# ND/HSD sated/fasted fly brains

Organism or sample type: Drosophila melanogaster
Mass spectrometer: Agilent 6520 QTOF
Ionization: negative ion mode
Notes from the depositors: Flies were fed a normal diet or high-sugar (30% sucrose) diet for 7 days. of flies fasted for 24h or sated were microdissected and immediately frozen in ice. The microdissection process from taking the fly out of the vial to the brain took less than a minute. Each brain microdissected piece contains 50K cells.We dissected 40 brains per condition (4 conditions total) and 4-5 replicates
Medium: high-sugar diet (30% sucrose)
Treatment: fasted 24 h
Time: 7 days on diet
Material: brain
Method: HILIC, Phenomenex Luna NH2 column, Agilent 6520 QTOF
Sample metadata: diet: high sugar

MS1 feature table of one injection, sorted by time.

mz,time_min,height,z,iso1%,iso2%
290.904,18.61,7.4e2,-,-,-
312.902,18.63,1.7e3,-,-,-
259.921,18.63,1.0e3,-,-,-
430.834,18.64,1.4e3,-,-,-
956.974,18.64,1.3e3,-,-,-
338.064,18.64,1.2e3,-,-,-
691.975,18.64,1.0e3,-,-,-
413.823,18.64,6.9e2,-,-,-
380.905,18.64,6.7e2,-,-,-
272.086,18.66,9.3e2,-,-,-
270.883,18.66,7.3e2,-,-,-
369.039,18.66,7.3e2,-,-,-
441.870,18.66,6.4e2,-,-,-
214.916,18.68,1.8e3,-,-,-
194.938,18.68,1.6e3,-,-,-
260.919,18.68,7.7e2,-,-,-
208.065,18.68,7.2e2,-,-,-
371.868,18.69,1.0e3,-,-,-
138.938,18.69,9.9e2,-,-,-
439.870,18.69,7.4e2,-,-,-
552.819,18.71,1.4e3,1,38,38
536.806,18.71,1.3e3,1,29,-
594.774,18.71,1.2e3,-,-,-
533.813,18.71,1.0e3,-,-,-
500.837,18.71,8.9e2,-,-,-
612.784,18.71,8.5e2,-,-,-
176.933,18.71,8.3e2,-,-,-
177.037,18.71,7.0e2,-,-,-
656.789,18.73,9.7e2,1,54,-
517.850,18.73,9.1e2,-,-,-
318.888,18.73,8.4e2,-,-,-
416.870,18.73,7.8e2,-,-,-
455.834,18.73,7.5e2,-,-,-
477.838,18.73,6.5e2,-,-,-
500.232,18.73,6.4e2,-,-,-
164.011,18.74,2.0e3,-,-,-
578.816,18.74,1.8e3,1,48,37
440.872,18.74,1.6e3,-,-,-
366.983,18.74,1.4e3,-,-,-
203.070,18.74,1.1e3,-,-,-
